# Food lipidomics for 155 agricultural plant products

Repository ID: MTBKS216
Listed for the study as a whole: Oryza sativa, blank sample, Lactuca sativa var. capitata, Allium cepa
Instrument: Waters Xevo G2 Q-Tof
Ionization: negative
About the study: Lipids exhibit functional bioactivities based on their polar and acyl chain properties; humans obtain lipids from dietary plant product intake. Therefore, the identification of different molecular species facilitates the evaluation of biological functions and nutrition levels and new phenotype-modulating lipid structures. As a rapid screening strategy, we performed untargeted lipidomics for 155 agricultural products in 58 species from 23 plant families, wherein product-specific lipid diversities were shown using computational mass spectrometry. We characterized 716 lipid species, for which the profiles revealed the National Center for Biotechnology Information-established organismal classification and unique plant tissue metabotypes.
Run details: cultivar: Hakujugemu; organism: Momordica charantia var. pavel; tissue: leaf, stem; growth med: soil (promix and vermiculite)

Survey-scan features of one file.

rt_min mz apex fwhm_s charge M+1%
9.32 139.0043 2.1e2 3 - -
9.33 755.4160 4.4e2 2 - -
9.35 148.0500 3.3e2 3 - -
9.35 145.0513 2.6e2 2 - -
9.35 255.8221 2.3e2 3 - -
9.35 938.5280 5.1e2 3 - -
9.35 976.8034 3.1e2 4 - -
9.35 698.4914 2.8e2 3 - -
9.35 755.4446 2.3e2 2 - -
9.35 231.9329 2.1e2 2 - -
9.35 144.8813 4.7e2 5 - -
9.35 756.4511 2.3e2 4 - -
9.36 670.4530 6.7e2 23 - -
9.36 150.0622 3.7e2 2 - -
9.36 734.4639 2.6e2 1 - -
9.36 771.3934 2.4e2 2 - -
9.36 691.4340 6.8e2 15 1 42
9.36 754.4338 2.7e2 4 - -
9.36 134.0372 2.7e2 2 - -
9.36 322.7176 2.3e2 3 - -
9.37 952.5134 3.1e2 5 - -
9.37 219.8459 5.9e2 2 - -
9.37 195.8095 5.2e2 6 - -
9.38 221.8428 3.4e2 3 - -
9.38 696.4737 2.6e2 5 - -
9.38 300.2040 2.8e2 1 - -
9.38 670.4599 4.3e2 2 - -
9.38 182.8328 2.1e2 2 - -
9.39 694.4503 5.1e2 7 - -
9.39 219.8505 3.5e2 1 - -
9.39 320.7162 3.1e2 2 - -
9.40 693.4555 6.5e2 2 - -
9.40 732.4478 3.8e2 3 - -
9.41 697.4986 3.6e2 2 - -
9.41 734.4558 2.3e2 3 - -
9.41 299.2033 6.6e2 2 - -
9.41 937.5292 4.4e2 2 - -
9.41 219.8457 3.2e2 1 - -
9.42 195.8104 5.3e2 4 - -
9.42 159.9742 3.3e2 1 - -
9.43 672.4721 5.4e2 2 - -
9.43 938.5443 2.3e2 5 - -
9.43 869.6032 2.1e2 2 - -
9.43 734.4452 2.0e2 2 - -
9.45 101.9349 4.6e2 2 - -
9.45 148.0518 3.2e2 2 - -
9.45 320.7092 2.3e2 1 - -
9.46 756.4402 2.8e2 3 - -
9.46 109.0431 4.9e2 2 - -
9.46 144.8830 4.0e2 6 - -
9.46 137.0299 2.4e2 3 - -
9.47 697.4784 3.7e2 3 - -
9.47 691.4359 7.5e2 6 - -
9.47 199.8033 3.2e2 3 - -
9.47 146.9666 2.9e2 6 - -
9.48 937.5283 3.7e2 2 - -
9.48 377.2692 2.5e2 2 - -
9.48 322.7241 3.2e2 3 - -
9.48 124.0517 2.0e2 3 - -
9.49 672.4723 2.9e2 4 - -
9.49 732.4424 2.2e2 2 - -
9.49 219.8476 4.0e2 1 - -
9.49 123.0569 2.8e2 4 - -
9.49 939.5508 2.2e2 2 - -
9.50 195.8132 3.6e2 2 - -
9.50 159.9770 2.8e2 2 - -
9.51 106.0403 2.5e2 5 - -
9.51 691.4280 6.3e2 1 - -
9.51 142.8817 4.5e2 3 - -
9.51 107.0244 2.7e2 3 - -
9.52 162.8894 2.5e2 2 - -
9.52 148.0491 2.3e2 2 - -
9.52 938.5368 3.2e2 3 - -
9.52 219.8482 2.7e2 3 - -
9.52 221.8424 2.3e2 5 - -
9.53 756.4416 3.6e2 4 - -
9.54 199.8091 5.2e2 3 - -
9.54 937.5356 4.0e2 1 - -
9.54 134.0363 3.9e2 2 - -
9.55 195.8139 5.3e2 2 - -
9.55 692.4457 3.4e2 3 - -
9.55 322.7174 2.8e2 6 - -
9.56 144.8794 3.7e2 2 - -
9.56 148.0549 4.7e2 2 - -
9.56 734.4454 3.9e2 2 - -
9.56 869.6077 2.9e2 2 - -
9.56 428.6288 2.4e2 2 - -
9.56 144.9254 2.0e2 2 - -
9.56 112.9997 2.0e2 3 - -
9.57 937.5454 3.4e2 3 - -
9.57 320.7122 3.1e2 2 - -
9.57 164.8363 3.3e2 2 - -
9.57 868.6104 3.0e2 6 - -
9.57 938.5243 2.4e2 2 - -
9.58 691.4387 5.9e2 6 - -
9.58 123.0548 2.6e2 3 - -
9.58 138.0211 2.4e2 3 - -
9.58 756.4334 3.8e2 2 - -
9.59 698.4800 3.5e2 2 - -
9.59 696.4556 2.4e2 3 - -
9.59 144.8823 4.2e2 1 - -
9.60 693.4598 5.9e2 2 - -
9.60 199.8042 4.0e2 3 - -
9.60 732.4457 3.5e2 1 - -
9.60 243.8982 3.2e2 4 - -
9.60 697.4824 2.9e2 4 - -
9.61 195.8107 5.5e2 5 - -
9.62 146.9639 6.6e2 2 - -
9.62 219.8446 4.1e2 5 - -
9.62 670.4452 6.3e2 3 - -
9.62 320.7158 4.2e2 4 - -
9.62 200.8557 2.8e2 2 - -
9.63 937.5310 3.9e2 3 - -
9.63 221.8465 2.7e2 2 - -
9.64 199.8038 3.0e2 2 - -
9.64 734.4661 2.4e2 2 - -
9.65 299.1982 4.9e2 3 - -
9.65 693.4481 6.8e2 13 1 57
9.65 692.4360 4.1e2 2 - -
9.65 938.5437 3.3e2 4 - -
9.66 789.3831 2.3e2 2 - -
9.66 756.4585 2.4e2 2 - -
9.66 939.5292 2.2e2 1 - -
9.66 756.4410 4.6e2 2 - -
9.66 106.0401 2.8e2 1 - -
9.67 696.4806 2.4e2 3 - -
9.67 219.8407 2.8e2 2 - -
9.68 123.0547 3.2e2 3 - -
9.69 299.1999 7.0e2 2 - -
9.69 197.8068 5.9e2 5 - -
9.69 1002.8393 4.4e2 1 - -
9.69 136.0498 3.1e2 3 - -
9.69 938.5298 5.1e2 2 - -
9.69 937.5380 4.6e2 3 - -
9.70 199.8034 3.7e2 4 - -
9.71 754.4422 2.5e2 3 - -
9.71 868.6180 3.4e2 3 - -
9.71 219.8486 2.2e2 2 - -
9.72 221.8383 3.8e2 1 - -
9.72 672.4726 3.7e2 3 - -
9.72 756.4444 3.7e2 2 - -
9.72 142.8795 2.6e2 2 - -
9.72 160.8398 2.1e2 1 - -
9.73 691.4307 5.7e2 5 - -
9.73 754.4299 4.2e2 1 - -
9.73 123.0557 3.1e2 4 - -
9.73 939.5314 2.3e2 3 - -
9.73 187.9419 2.1e2 3 - -
9.74 144.8814 3.4e2 4 - -
9.74 670.4448 5.7e2 1 - -
9.75 195.8107 5.2e2 2 - -
9.75 159.9742 3.0e2 2 - -
9.75 755.4288 2.1e2 2 - -
9.75 951.5160 3.1e2 3 1 40
9.76 144.0580 3.0e2 1 - -
9.76 153.8698 2.3e2 2 - -
9.76 121.0414 2.0e2 4 - -
9.76 694.4561 2.1e2 3 - -
9.77 1004.8449 4.4e2 5 - -
9.77 195.8071 4.4e2 2 - -
9.77 732.4507 3.4e2 5 - -
9.77 696.4672 2.0e2 2 - -
9.77 938.5398 5.9e2 4 - -
9.78 123.0519 2.1e2 2 - -
9.78 221.8397 2.3e2 3 - -
9.78 124.0516 2.2e2 5 - -
9.78 430.6271 2.2e2 3 - -
9.78 101.9334 2.2e2 5 - -
9.78 673.4803 2.8e2 3 - -
9.79 670.4590 6.0e2 6 - -
9.79 695.4705 6.0e2 6 - -
9.79 199.8025 2.9e2 3 - -
9.79 146.9663 2.6e2 2 - -
9.79 120.0517 3.8e2 2 - -
9.80 106.0408 3.3e2 2 - -
9.80 733.4531 2.5e2 5 - -
9.80 123.0553 2.2e2 2 - -
9.80 142.8809 4.2e2 2 - -
9.81 693.4469 7.0e2 13 1 37
9.81 756.4424 3.4e2 2 - -
9.81 320.7137 3.2e2 2 - -
9.82 951.5176 3.2e2 2 - -
9.83 939.5192 3.3e2 2 - -
9.83 159.9773 2.0e2 4 - -
9.83 195.8070 5.4e2 1 - -
9.83 322.7157 4.7e2 3 - -
9.83 221.8451 2.2e2 1 - -
9.83 134.0351 2.2e2 4 - -
9.83 672.4740 3.3e2 1 - -
9.83 107.0245 2.4e2 1 - -
9.83 696.4546 2.2e2 2 - -
9.83 952.5153 2.0e2 2 - -
9.84 146.9638 4.8e2 4 - -
9.84 692.4287 2.9e2 2 - -
9.85 755.4391 2.0e2 2 - -
9.85 732.4684 2.0e2 2 - -
9.86 300.2027 2.6e2 2 - -
9.86 199.8051 3.0e2 4 - -
9.86 485.2810 2.5e2 3 - -
9.87 938.5395 4.9e2 6 - -
9.87 148.0521 2.1e2 2 - -
9.87 697.4733 2.8e2 3 - -
9.87 694.4552 2.8e2 3 - -
9.88 130.0404 2.2e2 8 - -
9.88 1002.8348 2.6e2 2 - -
9.89 159.9754 3.5e2 2 - -
9.89 146.9690 3.3e2 3 - -
9.89 299.2030 5.4e2 2 - -
9.89 144.8791 4.2e2 3 - -
9.89 692.4351 3.4e2 2 - -
9.89 673.4842 2.0e2 2 - -
9.89 121.0381 2.8e2 3 - -
9.89 101.9324 2.1e2 3 - -
9.90 320.7221 3.3e2 5 - -
9.90 756.4290 2.8e2 3 - -
9.91 106.0398 2.2e2 6 - -
9.91 840.5692 2.0e2 2 - -
9.91 299.1996 6.7e2 1 - -
9.91 754.4389 5.0e2 4 - -
9.91 951.5096 2.2e2 3 - -
9.92 699.5068 2.3e2 3 - -
9.93 695.4626 7.2e2 3 - -
9.95 322.7135 5.5e2 2 - -
9.95 320.7154 2.5e2 4 - -
9.96 199.7962 4.0e2 2 - -
9.96 672.4610 4.0e2 4 - -
9.96 951.5193 2.7e2 3 - -
9.96 732.4500 3.9e2 6 - -
9.96 187.9386 2.4e2 2 - -
9.97 300.2027 2.4e2 2 - -
9.97 231.9291 2.0e2 3 - -
9.98 122.0330 2.2e2 2 - -
9.98 699.4924 2.1e2 4 - -
9.98 672.4744 4.8e2 3 - -
9.98 696.4642 2.6e2 4 - -
9.99 164.8945 3.2e2 2 - -
9.99 937.5318 6.8e2 1 - -
9.99 136.0489 2.5e2 2 - -
10.00 692.4343 3.2e2 4 - -
10.00 299.2009 4.9e2 4 - -
10.00 756.4407 2.8e2 2 - -
10.00 255.8241 2.3e2 4 - -
10.00 257.8184 2.0e2 1 - -
10.01 734.4710 2.6e2 2 - -
10.01 733.4600 2.0e2 3 - -
10.01 939.5280 3.5e2 1 - -
10.01 187.9393 2.2e2 5 - -
10.03 320.7178 4.7e2 1 - -
10.03 694.4570 2.7e2 4 - -
10.03 221.8414 2.7e2 3 - -
10.03 951.5177 2.1e2 3 - -
10.04 138.0208 2.1e2 2 - -
10.04 159.9740 2.7e2 3 - -
10.04 692.4274 2.5e2 2 - -
10.04 144.0550 2.3e2 2 - -
10.06 691.4344 5.4e2 5 - -
10.06 693.4473 7.0e2 7 - -
10.07 106.0415 3.4e2 1 - -
10.07 322.7135 4.2e2 6 - -
10.07 136.0508 2.3e2 2 - -
10.07 146.9626 2.1e2 2 - -
10.08 137.0095 2.2e2 4 - -
10.08 121.0366 3.4e2 2 - -
10.08 733.4504 2.8e2 2 - -
10.08 146.9665 4.6e2 4 - -
10.08 150.0675 2.3e2 4 - -
10.09 694.4465 4.5e2 2 - -
10.09 106.0393 2.7e2 1 - -
10.10 124.0510 3.3e2 2 - -
10.10 938.5223 2.7e2 4 - -
10.10 101.9346 2.3e2 3 - -
10.11 670.4547 7.0e2 4 - -
10.11 692.4426 5.2e2 2 - -
10.11 691.4462 3.6e2 3 - -
10.11 320.7276 3.2e2 2 - -
10.12 868.5968 2.2e2 3 - -
10.13 137.0051 2.0e2 2 - -
10.13 692.4354 2.9e2 1 - -
10.13 136.0522 2.7e2 1 - -
10.14 299.2014 4.9e2 7 - -
10.14 219.8446 2.9e2 2 - -
10.15 197.8044 6.4e2 2 - -
10.16 733.4513 2.4e2 3 - -
10.16 106.0400 2.1e2 1 - -
10.16 100.9293 7.1e2 2 - -
10.16 696.4700 2.1e2 8 - -
10.16 320.7155 3.6e2 2 - -
10.16 134.0370 2.4e2 3 - -
10.17 691.4347 5.7e2 4 - -
10.17 144.8852 3.2e2 3 - -
10.17 136.0500 3.0e2 2 - -
10.17 938.5411 2.9e2 4 - -
10.18 299.2062 4.3e2 2 - -
10.18 134.0340 2.2e2 2 - -
10.18 756.4431 2.1e2 3 - -
10.18 199.8055 2.1e2 1 - -
10.18 123.0550 3.2e2 5 - -
10.18 754.4312 3.2e2 4 - -
10.18 756.4337 2.6e2 2 - -
10.19 219.8474 4.5e2 3 - -
10.19 142.8834 3.2e2 4 - -
10.20 146.9643 4.7e2 5 - -
10.21 221.8383 5.0e2 1 - -
10.21 695.4647 3.1e2 2 - -
10.22 197.8091 6.9e2 8 - -
10.22 697.4844 3.3e2 6 - -
10.22 122.0360 2.4e2 1 - -
10.22 754.4217 3.0e2 2 - -
10.23 148.0529 2.0e2 2 - -
10.23 938.5423 2.2e2 2 - -
10.23 144.8849 5.3e2 2 - -
10.23 159.9743 4.4e2 3 - -
10.24 231.9365 2.3e2 2 - -
10.24 670.4492 7.2e2 4 - -
10.24 187.9426 2.2e2 2 - -
10.25 255.8208 3.0e2 3 - -
10.25 106.0402 2.7e2 3 - -
10.25 952.5164 2.1e2 2 - -
10.25 320.7177 5.1e2 4 - -
10.25 692.4518 3.4e2 2 - -
10.25 146.9672 3.2e2 2 - -
10.26 288.7503 2.2e2 2 - -
10.26 937.5090 2.9e2 2 - -
10.26 300.2035 2.7e2 2 - -
10.26 182.8326 2.0e2 3 - -
10.26 197.8046 5.5e2 2 - -
10.26 122.0382 2.8e2 2 - -
10.28 197.8103 5.5e2 3 - -
10.28 756.4450 3.2e2 2 - -
10.28 257.8192 2.2e2 3 - -
10.29 221.8387 5.3e2 1 - -
10.29 320.7119 3.4e2 2 - -
10.29 672.4701 4.3e2 3 - -
10.29 142.8838 2.9e2 3 - -
10.29 322.7203 2.9e2 2 - -
10.29 693.4533 4.8e2 2 1 65
10.29 199.8041 3.8e2 3 - -
10.30 868.6081 2.2e2 2 - -
10.31 322.7148 4.8e2 6 - -
10.31 159.8920 2.3e2 1 - -
10.31 197.8070 5.9e2 6 - -
10.31 124.0481 3.5e2 1 - -
10.31 219.8479 2.5e2 2 - -
10.31 324.7161 3.0e2 2 - -
10.33 146.9619 2.9e2 2 - -
10.33 219.8438 3.2e2 3 - -
10.33 734.4573 2.7e2 4 - -
10.33 938.5266 2.6e2 4 - -
10.33 697.4765 2.4e2 2 - -
10.33 257.8181 2.4e2 2 - -
10.34 142.8807 2.0e2 3 - -
10.35 221.8447 2.5e2 5 - -
10.35 142.8864 2.4e2 2 - -
10.35 136.0520 2.1e2 5 - -
10.36 692.4388 3.5e2 1 - -
10.37 299.2020 5.6e2 7 - -
10.37 139.0088 2.1e2 2 - -
10.38 199.8062 3.7e2 1 - -
10.38 300.2060 2.1e2 4 - -
10.39 671.4712 6.6e2 3 - -
10.39 106.0413 2.4e2 2 - -
10.39 693.4417 4.2e2 2 - -
10.40 693.4503 6.7e2 9 - -
10.40 144.8824 4.6e2 9 - -
10.40 142.8807 3.4e2 4 - -
10.41 695.4744 4.0e2 4 - -
10.41 732.4473 3.6e2 3 - -
10.41 754.4335 3.4e2 3 - -
10.41 101.9355 2.5e2 1 - -
10.41 127.0490 2.4e2 3 - -
10.42 195.8083 5.9e2 6 - -
10.42 692.4355 3.5e2 4 - -
10.42 734.4552 2.2e2 1 - -
10.43 219.8443 3.4e2 3 - -
10.43 952.5139 2.6e2 4 - -
10.44 938.5248 2.2e2 3 - -
10.44 733.4476 2.2e2 3 - -
10.44 181.9422 2.0e2 3 - -
10.45 195.8132 3.6e2 2 - -
10.45 101.9305 2.2e2 2 - -
10.45 197.8071 5.8e2 4 - -
10.45 695.4598 5.7e2 10 1 32
10.45 299.1984 4.2e2 3 - -
10.45 322.7141 3.5e2 6 - -
10.45 199.7979 2.0e2 3 - -
10.46 670.4413 6.7e2 4 - -
10.46 754.4177 2.6e2 2 - -
10.46 756.4395 2.0e2 4 - -
10.47 219.8449 3.1e2 4 - -
10.47 691.4315 5.2e2 3 - -
10.47 142.8833 3.2e2 1 - -
10.48 938.5097 3.1e2 2 - -
10.48 127.0506 2.3e2 3 - -
10.48 697.4774 3.8e2 2 - -
10.48 699.4860 2.5e2 3 - -
10.48 134.0366 2.3e2 2 - -
10.48 673.4781 2.4e2 3 - -
10.49 199.8064 2.1e2 3 - -
10.50 197.8095 5.6e2 2 - -
10.50 693.4568 7.2e2 5 - -
